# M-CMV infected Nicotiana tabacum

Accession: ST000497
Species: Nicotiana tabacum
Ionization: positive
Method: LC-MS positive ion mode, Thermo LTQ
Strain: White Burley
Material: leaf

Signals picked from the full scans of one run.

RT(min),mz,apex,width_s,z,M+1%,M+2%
5.05,352.1,2.2e5,2,-,-,-
5.05,311.3,1.9e5,2,-,-,-
5.05,357.3,1.4e5,2,1,25,-
5.05,356.3,9.1e4,5,-,-,-
5.05,384.2,8.3e4,2,1,42,28
5.06,330.4,2.3e5,2,1,29,14
5.06,374.5,8.2e4,2,-,-,-
5.07,328.2,1.4e5,3,-,-,-
5.07,638.2,9.3e4,2,1,43,-
5.07,275.2,3.8e5,2,1,22,6
5.07,302.4,9.2e4,2,-,-,-
5.08,626.2,5.3e5,2,1,30,7
5.08,631.5,4.2e5,2,1,34,10
5.10,344.3,1.2e5,2,-,-,-
5.12,337.2,6.0e5,1,-,-,-
5.12,332.1,1.1e6,1,1,21,5
5.12,287.2,9.7e4,2,-,-,-
5.12,294.2,9.6e4,2,-,-,-
5.12,358.5,9.5e4,2,-,-,-
5.13,432.1,2.9e6,2,1,24,5
5.13,437.4,5.5e5,2,1,27,4
5.13,852.2,8.3e4,1,1,26,-
5.14,248.1,1.5e5,2,-,-,-
5.14,338.2,2.2e5,3,1,25,-
5.14,343.3,2.0e5,2,-,-,-
5.14,303.3,1.7e5,2,-,-,-
5.14,305.3,1.4e5,3,1,28,-
5.14,652.2,1.2e5,3,1,56,17
5.14,234.0,8.8e4,2,-,-,-
5.14,657.5,8.1e4,2,-,-,-
5.14,673.5,8.0e4,2,1,48,-
5.15,352.2,1.1e5,2,-,-,-
5.15,357.4,8.0e4,2,-,-,-
5.16,639.6,2.3e5,3,-,-,-
5.16,612.3,8.4e4,2,1,32,-
5.17,640.2,1.6e6,2,1,31,8
5.17,645.4,1.4e6,2,1,30,8
5.17,713.1,9.6e4,2,1,36,-
5.17,96.0,6.0e5,8,-,-,-
5.18,328.2,2.2e5,2,1,26,-
5.19,305.2,8.9e4,2,-,-,-
5.20,95.6,2.3e5,7,-,-,-
5.20,464.2,1.0e5,1,1,29,-
5.20,294.3,8.5e4,2,-,-,-
5.21,244.0,5.1e5,3,1,20,5
5.21,687.4,3.9e5,2,1,29,10
5.21,682.2,1.4e5,3,1,39,13
5.21,249.2,1.3e5,3,1,19,-
5.22,299.3,1.9e5,2,1,27,-
5.22,591.6,1.9e5,2,1,42,-
5.22,659.4,1.2e6,2,1,32,9
5.22,654.2,1.2e6,2,1,38,10
5.22,980.8,1.0e5,2,1,55,27
5.23,653.7,3.9e5,3,-,-,-
5.23,727.2,9.5e4,2,1,28,-
5.24,324.4,9.3e6,2,1,26,3
5.24,323.5,2.3e6,2,-,-,-
5.24,346.4,1.5e6,2,1,23,3
5.24,647.3,1.3e6,2,-,-,-
5.24,669.4,8.4e5,2,1,40,-
5.24,646.3,3.5e5,1,-,-,-
5.24,668.3,2.9e5,2,-,-,-
5.24,322.5,2.4e5,2,-,-,-
5.24,345.4,2.3e5,3,-,-,-
5.24,649.4,1.4e5,2,-,-,-
5.24,330.2,1.2e5,2,-,-,-
5.24,645.4,1.1e5,2,-,-,-
5.24,376.4,1.0e5,2,-,-,-
5.24,377.3,9.7e4,3,-,-,-
5.24,343.4,9.3e4,3,-,-,-
5.24,344.4,8.5e4,2,-,-,-
5.26,296.2,1.9e5,2,1,20,-
5.26,235.2,9.8e4,2,-,-,-
5.27,340.2,2.9e5,2,1,29,-
5.27,701.6,2.2e5,2,1,30,11
5.27,671.6,1.1e5,2,1,38,-
5.27,478.3,8.6e4,2,1,22,-
5.28,249.2,1.5e5,2,1,15,-
5.30,360.1,1.1e6,2,1,23,4
5.30,365.3,5.3e5,2,1,21,7
5.31,287.3,2.8e5,2,-,-,-
5.32,327.3,1.3e5,2,-,-,-
5.32,277.3,8.8e4,2,-,-,-
5.32,317.4,8.3e4,2,-,-,-
5.32,279.1,5.9e6,3,1,17,2
5.32,579.0,1.8e6,2,1,31,7
5.32,301.2,1.3e6,3,1,18,-
5.32,295.8,6.8e5,3,-,-,-
5.32,578.2,2.2e5,1,-,-,-
5.32,504.3,2.0e5,2,1,22,-
5.32,509.5,1.7e5,2,1,14,-
5.32,294.4,1.1e5,3,-,-,-
5.34,573.2,5.2e5,3,-,-,-
5.34,289.3,1.8e5,2,-,-,-
5.35,554.8,1.4e5,1,1,47,-
5.36,96.0,3.5e5,13,-,-,-
5.36,399.4,1.4e5,1,1,24,-
5.36,315.4,9.1e4,2,-,-,-
5.38,352.2,8.9e4,2,1,29,-
5.39,965.8,2.2e5,6,1,53,17
